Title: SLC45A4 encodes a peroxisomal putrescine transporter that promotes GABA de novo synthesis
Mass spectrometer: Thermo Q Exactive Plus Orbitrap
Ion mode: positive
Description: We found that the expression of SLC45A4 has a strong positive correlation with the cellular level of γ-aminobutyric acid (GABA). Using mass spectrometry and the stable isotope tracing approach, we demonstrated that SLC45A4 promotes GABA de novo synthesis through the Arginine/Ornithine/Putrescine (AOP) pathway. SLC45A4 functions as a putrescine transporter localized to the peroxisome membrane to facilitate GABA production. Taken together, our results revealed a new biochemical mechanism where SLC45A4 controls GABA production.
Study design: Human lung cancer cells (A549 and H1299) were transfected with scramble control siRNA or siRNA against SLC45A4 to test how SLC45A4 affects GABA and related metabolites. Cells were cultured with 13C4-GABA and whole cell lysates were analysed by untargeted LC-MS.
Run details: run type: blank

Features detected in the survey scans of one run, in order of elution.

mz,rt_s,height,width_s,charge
229.068,119,4.3e4,43,-
203.933,119,2.5e4,2,-
167.154,120,3.4e4,18,-
150.063,120,3.2e4,14,-
135.080,120,2.3e4,4,-
384.325,120,3.5e4,19,-
152.948,120,3.5e4,19,-
438.378,120,2.4e4,4,-
257.099,121,3.9e4,27,-
196.118,121,3.6e4,17,-
120.056,121,3.4e4,26,-
354.248,121,2.9e4,6,-
382.315,121,2.4e4,6,-
323.870,121,3.1e4,12,-
189.970,121,3.7e4,16,-
532.160,121,3.5e4,21,-
206.139,121,3.0e4,18,-
143.081,121,2.4e4,3,-
363.227,122,4.9e4,23,-
218.154,122,4.6e4,19,-
363.171,122,2.7e4,3,-
205.993,122,5.0e4,144,-
282.894,122,5.0e4,15,-
194.154,122,4.1e4,23,-
352.232,122,3.2e4,6,-
113.060,122,2.5e4,3,-
208.154,122,5.2e4,20,-
560.191,122,4.6e4,16,-
115.075,122,4.5e4,25,-
354.284,122,4.4e4,15,-
408.229,122,4.0e4,13,-
220.169,122,3.6e4,10,-
464.234,122,3.6e4,13,-
374.062,122,3.4e4,13,-
447.346,122,3.3e4,11,-
216.128,122,3.2e4,14,-
112.095,122,3.1e4,11,-
221.138,122,3.0e4,13,-
384.295,122,2.6e4,3,-
123.081,122,2.6e4,3,-
